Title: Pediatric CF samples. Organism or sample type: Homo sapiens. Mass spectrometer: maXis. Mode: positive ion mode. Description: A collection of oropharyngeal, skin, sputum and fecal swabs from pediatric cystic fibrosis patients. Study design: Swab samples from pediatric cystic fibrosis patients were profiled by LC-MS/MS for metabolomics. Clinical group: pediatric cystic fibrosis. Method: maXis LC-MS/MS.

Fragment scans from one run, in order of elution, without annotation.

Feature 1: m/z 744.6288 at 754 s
85.1001 <0.06>
98.1125 <0.05>
117.0935 <0.06>
123.1193 <0.10>
145.0883 <0.06>
158.9781 <0.06>
161.1312 <0.11>
189.1222 <0.05>
226.9620 <0.07>
275.1939 <0.07>
307.2619 <1.00>
308.2658 <0.31>
315.2865 <0.07>
366.1146 <0.07>
375.2701 <0.06>
389.2572 <0.06>
411.3672 <0.10>
428.2867 <0.06>
429.2585 <0.06>
438.2314 <0.06>
439.3845 <0.06>
460.3193 <0.09>
513.4017 <0.09>
594.9368 <0.06>
685.4181 <0.07>
740.6056 <0.07>
741.5812 <0.40>
742.5829 <0.31>

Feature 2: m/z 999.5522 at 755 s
337.1034 <1.00>
338.1060 <0.14>
685.4344 <0.10>
686.4390 <0.08>

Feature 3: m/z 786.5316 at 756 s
124.0875 <1.00>
125.0915 <0.11>
171.1384 <0.06>
307.2601 <0.20>
308.2674 <0.04>
764.8465 <0.04>
783.5818 <0.04>
783.6379 <0.05>
786.5401 <0.03>

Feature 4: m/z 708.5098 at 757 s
153.0886 <0.03>
255.2271 <0.05>
337.1001 <0.03>
361.2389 <0.03>
365.1348 <0.69>
366.1391 <0.17>
439.2025 <0.06>
495.2641 <0.54>
496.2666 <0.13>
497.2761 <0.03>
551.3292 <0.80>
552.3307 <0.28>
553.3317 <0.10>
607.3871 <1.00>
608.3918 <0.41>
609.3979 <0.07>
639.4939 <0.39>
640.4977 <0.21>
663.4531 <0.71>
664.4543 <0.31>
665.4623 <0.08>
705.5572 <0.36>
706.5653 <0.25>
708.5198 <0.05>

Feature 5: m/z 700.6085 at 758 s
109.1018 <0.08>
129.0882 <0.05>
133.0893 <0.06>
153.0519 <0.05>
177.1685 <0.05>
249.1477 <0.05>
298.6800 <0.05>
307.2603 <1.00>
308.2654 <0.17>
309.2751 <0.09>
311.2710 <0.05>
321.2599 <0.05>
352.3512 <0.05>
355.0687 <0.05>
359.1835 <0.05>
386.1930 <0.05>
389.2244 <0.07>
414.2634 <0.06>
415.2365 <0.07>
417.2507 <0.05>
432.0822 <0.06>
488.3329 <0.07>
641.4916 <0.06>
685.2219 <0.05>
685.4299 <0.13>
686.4311 <0.16>
697.5623 <0.91>
698.5604 <0.67>

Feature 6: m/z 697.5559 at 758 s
107.0847 <0.04>
109.0962 <0.04>
139.1150 <0.05>
157.1116 <0.06>
185.1339 <0.05>
255.2358 <0.10>
262.2275 <0.04>
283.2650 <0.10>
284.2658 <0.04>
307.2627 <0.42>
308.2651 <0.12>
310.2837 <0.06>
311.2967 <0.04>
413.2840 <0.06>
551.3130 <0.04>
555.4269 <0.04>
560.5073 <0.04>
571.4512 <0.05>
608.4154 <0.06>
631.4545 <0.04>
639.5133 <0.05>
640.5276 <0.04>
663.4505 <0.04>
694.6193 <0.05>
695.5430 <0.24>
695.5846 <0.27>
695.6592 <0.06>
697.5590 <1.00>

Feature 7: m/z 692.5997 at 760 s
113.0433 <0.03>
133.0857 <0.07>
169.1259 <0.04>
201.1095 <0.04>
213.1540 <0.03>
233.1698 <0.03>
247.1728 <0.03>
255.2317 <1.00>
256.2342 <0.25>
263.1573 <0.03>
269.2441 <0.04>
283.2617 <0.20>
284.2633 <0.05>
297.2756 <0.06>
299.2570 <0.05>
309.2777 <0.11>
310.2834 <0.03>
311.2894 <0.03>
337.1006 <0.03>
376.2564 <0.03>
377.2395 <0.04>
383.2137 <0.04>
405.2464 <0.03>
473.3868 <0.03>
664.4515 <0.03>
689.5309 <0.03>
690.5601 <0.10>

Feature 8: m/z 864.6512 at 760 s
141.1647 <0.05>
149.1278 <0.05>
196.1063 <0.05>
203.1235 <0.09>
211.0983 <0.05>
216.9988 <0.05>
249.1436 <0.05>
287.1149 <0.05>
288.7198 <0.04>
295.1578 <0.06>
309.2772 <0.18>
327.2869 <0.05>
349.2297 <0.04>
525.3123 <0.05>
549.4333 <0.06>
550.4354 <0.04>
565.4241 <0.04>
579.3979 <0.06>
639.5011 <0.05>
640.4944 <0.04>
860.9333 <0.09>
861.0223 <0.04>
861.2567 <0.11>
861.5867 <0.12>
861.6937 <0.11>
861.7700 <0.05>
862.6483 <0.07>
864.6583 <1.00>

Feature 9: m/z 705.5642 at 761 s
153.0872 <0.03>
269.2509 <0.03>
283.2558 <0.05>
307.2574 <0.03>
308.2681 <0.04>
311.2881 <0.04>
365.1360 <1.00>
366.1396 <0.11>
495.2658 <0.17>
496.2686 <0.04>
551.3309 <0.24>
552.3345 <0.04>
607.3906 <0.26>
608.3904 <0.05>
618.2167 <0.03>
639.4955 <0.51>
640.4994 <0.13>
641.5038 <0.05>
663.4535 <0.26>
664.4514 <0.08>
685.4335 <0.05>
702.5652 <0.04>
703.4981 <0.04>
703.5490 <0.06>
705.5617 <0.57>

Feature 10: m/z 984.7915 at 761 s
101.0758 <0.09>
125.1375 <0.10>
133.0839 <0.18>
159.1127 <0.10>
166.0963 <0.12>
196.1307 <0.08>
226.9477 <0.17>
260.0962 <0.09>
271.2615 <0.08>
283.1775 <0.11>
283.2601 <1.00>
284.2708 <0.17>
338.2187 <0.13>
371.1034 <0.16>
413.3719 <0.09>
421.2931 <0.08>
442.9432 <0.08>
472.3139 <0.09>
489.0695 <0.10>
542.3942 <0.11>
690.5643 <0.10>
885.6761 <0.10>
914.5866 <0.08>
981.7258 <0.19>
982.1647 <0.14>
982.6506 <0.19>
982.7427 <0.15>
984.7831 <0.22>

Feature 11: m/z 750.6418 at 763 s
133.0879 <0.04>
139.0765 <0.07>
149.0930 <0.05>
164.1171 <0.05>
207.1346 <0.04>
227.1475 <0.04>
233.1760 <0.15>
237.2312 <0.04>
243.9388 <0.05>
255.2331 <0.05>
262.1996 <0.05>
269.2464 <0.18>
283.2604 <1.00>
284.2656 <0.10>
294.1906 <0.04>
311.2940 <0.07>
335.2260 <0.05>
351.2104 <0.06>
389.2473 <0.09>
429.2574 <0.05>
469.2922 <0.07>
480.3669 <0.06>
505.3313 <0.05>
680.4540 <0.05>
685.5045 <0.05>
747.4714 <0.05>
747.5893 <0.11>
748.6145 <0.08>

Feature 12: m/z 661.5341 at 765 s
121.1260 <0.03>
133.0999 <0.03>
151.1197 <0.03>
201.1516 <0.04>
255.2355 <0.03>
263.0835 <0.03>
269.2765 <0.03>
308.2655 <0.05>
309.2783 <0.29>
310.2751 <0.04>
311.2873 <0.09>
312.3195 <0.03>
317.1733 <0.05>
318.1776 <0.03>
338.1075 <0.03>
351.2196 <0.03>
361.2336 <0.03>
377.2755 <0.03>
387.3059 <0.03>
439.1980 <0.09>
495.2599 <0.25>
496.2657 <0.07>
551.3238 <0.19>
552.3339 <0.06>
607.3934 <0.13>
608.3881 <0.04>
659.5188 <0.15>
661.5350 <1.00>

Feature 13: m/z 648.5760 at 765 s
255.2308 <0.24>
256.2299 <0.03>
283.2613 <0.07>
337.1032 <1.00>
338.1092 <0.13>

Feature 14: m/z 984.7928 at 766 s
109.1107 <0.10>
117.0956 <0.07>
118.0924 <0.10>
133.0826 <0.20>
145.0478 <0.07>
177.1649 <0.07>
178.1315 <0.08>
227.2325 <0.16>
227.9527 <0.12>
233.1416 <0.08>
262.1935 <0.08>
265.1594 <0.08>
268.9574 <0.09>
283.2616 <1.00>
284.2621 <0.12>
319.2316 <0.10>
413.3947 <0.08>
415.3394 <0.10>
589.5204 <0.11>
621.4595 <0.08>
671.5176 <0.08>
981.6470 <0.16>
981.7631 <0.14>
982.1352 <0.26>
982.6512 <0.21>
982.6859 <0.20>
983.1210 <0.13>
984.7809 <0.55>

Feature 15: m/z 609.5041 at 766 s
95.0952 <0.03>
123.0800 <0.02>
133.1014 <0.02>
135.1115 <0.02>
141.0892 <0.02>
158.9648 <0.03>
199.0867 <0.02>
226.9486 <0.02>
251.1035 <0.02>
256.2331 <0.04>
273.1492 <0.02>
283.2640 <0.02>
303.2230 <0.02>
306.2458 <0.02>
307.2642 <0.02>
337.0923 <0.03>
338.1029 <0.03>
350.2855 <0.03>
430.3671 <0.02>
467.3273 <0.02>
516.3541 <0.02>
542.4604 <0.03>
606.9142 <0.02>
607.4545 <0.03>
607.5168 <0.05>
607.8131 <0.02>
607.9440 <0.02>
609.5050 <1.00>

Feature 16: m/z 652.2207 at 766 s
337.1023 <1.00>
338.1049 <0.25>

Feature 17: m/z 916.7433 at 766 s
89.0593 <0.04>
119.0810 <0.03>
156.1036 <0.03>
183.1044 <0.04>
190.0165 <0.03>
224.1281 <0.05>
234.9098 <0.04>
273.1843 <0.03>
309.2755 <1.00>
310.2816 <0.13>
311.2856 <0.05>
353.3051 <0.04>
479.3394 <0.06>
505.3501 <0.04>
506.3295 <0.03>
513.4001 <0.04>
522.3813 <0.03>
526.8986 <0.03>
633.5187 <0.05>
756.4354 <0.03>
771.5712 <0.05>
782.6019 <0.03>
912.7350 <0.06>
913.6655 <0.18>
913.7456 <0.11>
914.6247 <0.05>
914.6731 <0.12>
916.7375 <0.30>

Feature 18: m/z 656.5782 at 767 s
95.0816 <0.05>
107.0868 <0.10>
121.0999 <0.05>
177.1110 <0.06>
195.1206 <0.05>
196.1058 <0.08>
214.1260 <0.05>
226.9507 <0.08>
307.2603 <1.00>
307.3091 <0.06>
308.2609 <0.16>
309.2743 <0.14>
310.2800 <0.10>
311.2726 <0.05>
317.1709 <0.47>
318.1771 <0.12>
328.2986 <0.05>
337.0997 <0.09>
338.1040 <0.16>
339.1060 <0.09>
347.2239 <0.05>
365.1309 <0.06>
373.2320 <0.05>
373.2689 <0.05>
375.2405 <0.07>
485.4212 <0.05>
653.5306 <0.78>
654.5283 <0.50>

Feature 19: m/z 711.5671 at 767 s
167.1062 <0.08>
243.1137 <0.12>
281.2042 <0.08>
284.2642 <0.09>
361.2650 <0.09>
365.1348 <0.81>
366.1354 <0.65>
367.1368 <0.24>
401.2380 <0.17>
427.2862 <0.10>
431.2794 <0.08>
439.1981 <0.10>
495.2701 <0.15>
496.2524 <0.13>
551.3240 <0.23>
552.3331 <0.16>
607.3820 <0.25>
608.3892 <0.12>
640.5003 <0.21>
643.4446 <0.10>
663.4506 <0.13>
664.4463 <0.13>
686.8070 <0.11>
708.5907 <0.09>
709.4340 <0.08>
709.5146 <0.13>
709.5621 <0.19>
711.5701 <1.00>

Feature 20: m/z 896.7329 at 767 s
99.0788 <0.05>
111.1198 <0.05>
123.1212 <0.05>
161.1200 <0.06>
175.1362 <0.08>
204.1529 <0.06>
207.1354 <0.05>
216.9201 <0.07>
247.8320 <0.08>
283.1764 <0.06>
283.2618 <1.00>
284.2675 <0.12>
285.2764 <0.05>
313.2580 <0.05>
365.1339 <0.07>
395.3696 <0.06>
430.2910 <0.05>
487.3165 <0.10>
554.8722 <0.06>
557.4025 <0.05>
563.3621 <0.05>
624.4919 <0.05>
685.4820 <0.05>
697.5289 <0.08>
737.4859 <0.05>
838.6265 <0.07>
894.6877 <0.08>
896.7344 <0.33>

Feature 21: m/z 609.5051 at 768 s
85.1010 <0.02>
175.1114 <0.01>
180.9578 <0.01>
184.8885 <0.01>
226.9520 <0.01>
242.2196 <0.01>
245.2301 <0.01>
255.2276 <0.02>
256.1874 <0.02>
256.2299 <0.02>
283.2614 <0.05>
295.1980 <0.07>
297.2175 <0.01>
299.1588 <0.01>
307.2608 <0.03>
310.2433 <0.01>
327.1958 <0.04>
328.1953 <0.02>
337.1065 <0.03>
342.9201 <0.01>
365.1342 <0.02>
464.5189 <0.01>
496.8281 <0.02>
538.4260 <0.01>
554.3598 <0.01>
607.4790 <0.05>
607.5223 <0.04>
609.5038 <1.00>

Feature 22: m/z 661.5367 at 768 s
107.0868 <0.03>
147.0208 <0.03>
153.1267 <0.02>
155.1063 <0.03>
226.9481 <0.02>
255.2318 <0.08>
256.9553 <0.03>
269.2455 <0.04>
283.2596 <0.06>
308.2590 <0.04>
309.2764 <0.15>
311.2918 <0.14>
312.2908 <0.04>
317.1717 <0.10>
318.1761 <0.04>
363.2745 <0.02>
439.1940 <0.03>
474.2994 <0.02>
495.2653 <0.23>
496.2670 <0.07>
551.3256 <0.11>
552.3275 <0.04>
573.4427 <0.03>
607.3977 <0.11>
608.3837 <0.04>
658.5086 <0.09>
659.5193 <0.11>
661.5350 <1.00>

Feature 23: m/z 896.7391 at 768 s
81.0365 <0.05>
117.0989 <0.05>
203.1805 <0.07>
217.1766 <0.05>
226.9521 <0.11>
227.2415 <0.05>
243.1790 <0.05>
255.1573 <0.05>
271.2644 <0.05>
283.2611 <1.00>
284.2669 <0.20>
291.2091 <0.05>
302.2205 <0.05>
309.2736 <0.07>
319.2114 <0.05>
323.2021 <0.05>
413.3741 <0.10>
415.3431 <0.07>
493.8382 <0.05>
679.4546 <0.06>
758.0129 <0.05>
764.2133 <0.05>
835.5626 <0.06>
838.6344 <0.05>
893.7164 <0.18>
894.7028 <0.12>
894.7620 <0.05>
896.7366 <0.51>

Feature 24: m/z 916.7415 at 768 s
121.1009 <0.04>
135.1183 <0.04>
178.1165 <0.04>
216.9190 <0.05>
226.9513 <0.05>
291.2647 <0.05>
306.2579 <0.04>
309.2752 <1.00>
310.2777 <0.11>
321.2029 <0.04>
335.2950 <0.05>
338.1274 <0.04>
361.2021 <0.04>
419.3020 <0.04>
454.2694 <0.04>
455.3808 <0.04>
560.4946 <0.04>
581.4823 <0.04>
595.4641 <0.04>
600.3888 <0.05>
629.5125 <0.04>
635.4340 <0.04>
912.6419 <0.04>
913.6700 <0.21>
913.7476 <0.06>
913.8018 <0.06>
914.6802 <0.06>
916.7377 <0.24>

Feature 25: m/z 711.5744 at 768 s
121.0982 <0.05>
187.1459 <0.04>
211.1436 <0.05>
232.9192 <0.04>
233.1545 <0.05>
284.2555 <0.05>
285.2663 <0.05>
323.2861 <0.04>
365.1355 <0.30>
366.1362 <0.53>
367.1422 <0.10>
395.3234 <0.05>
401.2365 <0.12>
495.2664 <0.07>
496.2715 <0.05>
551.3317 <0.15>
552.3259 <0.13>
607.3902 <0.18>
608.4050 <0.06>
640.4926 <0.15>
663.4539 <0.12>
664.4597 <0.05>
665.4779 <0.06>
687.4980 <0.05>
708.6479 <0.05>
709.5385 <0.08>
709.5822 <0.17>
711.5727 <1.00>

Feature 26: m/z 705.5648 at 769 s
226.9532 <0.05>
255.2352 <0.03>
256.2376 <0.03>
269.2584 <0.04>
283.2625 <0.54>
284.2664 <0.14>
307.2621 <0.06>
308.2681 <0.04>
311.2954 <0.05>
365.1351 <1.00>
366.1380 <0.21>
367.1391 <0.04>
495.2699 <0.04>
496.2717 <0.04>
551.3187 <0.04>
551.3519 <0.03>
607.3912 <0.06>
639.4980 <0.09>
702.5380 <0.03>
703.5242 <0.07>
705.5627 <0.75>

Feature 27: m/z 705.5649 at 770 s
269.2479 <0.04>
283.2621 <0.33>
284.2662 <0.08>
308.2647 <0.05>
365.1350 <1.00>
366.1399 <0.19>
367.1469 <0.04>
639.5122 <0.04>
663.4600 <0.04>
705.5620 <0.43>

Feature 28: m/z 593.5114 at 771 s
109.1043 <0.05>
133.0844 <0.06>
145.0996 <0.05>
155.1062 <0.05>
159.1192 <0.05>
201.1640 <0.06>
213.0295 <0.06>
254.2878 <0.05>
255.2318 <0.04>
255.2582 <0.05>
266.2853 <0.05>
283.1674 <0.04>
283.2617 <0.14>
284.1684 <0.07>
284.2621 <0.11>
293.3041 <0.06>
298.2787 <0.04>
310.3033 <0.05>
350.9765 <0.04>
413.3402 <0.05>
476.3347 <0.04>
526.4194 <0.04>
556.4504 <0.04>
590.3798 <0.04>
590.4258 <0.04>
591.4956 <0.15>
591.5759 <0.05>
593.5102 <1.00>

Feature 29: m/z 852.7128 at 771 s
107.0803 <0.09>
125.0965 <0.08>
133.0832 <0.09>
161.1210 <0.09>
175.0937 <0.08>
211.1714 <0.15>
227.1310 <0.10>
248.2151 <0.08>
283.2643 <1.00>
284.2651 <0.40>
285.2799 <0.09>
337.1981 <0.08>
368.3567 <0.09>
391.2957 <0.10>
449.2700 <0.10>
466.3523 <0.08>
492.8625 <0.09>
566.4217 <0.13>
581.4536 <0.21>
651.3254 <0.09>
782.5914 <0.09>
783.5814 <0.12>
807.9976 <0.23>
848.6141 <0.08>
848.6984 <0.11>
849.6997 <0.30>
850.7032 <0.29>
852.7139 <0.59>

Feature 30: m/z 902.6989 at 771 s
109.1038 <0.08>
149.1299 <0.14>
157.0866 <0.09>
173.1119 <0.11>
173.1389 <0.09>
197.1374 <0.09>
207.1331 <0.14>
243.2085 <0.10>
283.2620 <0.13>
284.2760 <0.25>
337.2500 <0.09>
359.2940 <0.09>
361.2820 <0.09>
365.1422 <0.37>
366.1409 <0.11>
407.3631 <0.11>
491.2534 <0.10>
559.4664 <0.11>
559.5208 <0.10>
617.4908 <0.15>
672.5298 <0.09>
838.6378 <0.26>
899.6708 <0.31>
899.7239 <0.22>
899.9634 <0.12>
900.6686 <0.20>
900.7406 <0.13>
902.6972 <1.00>
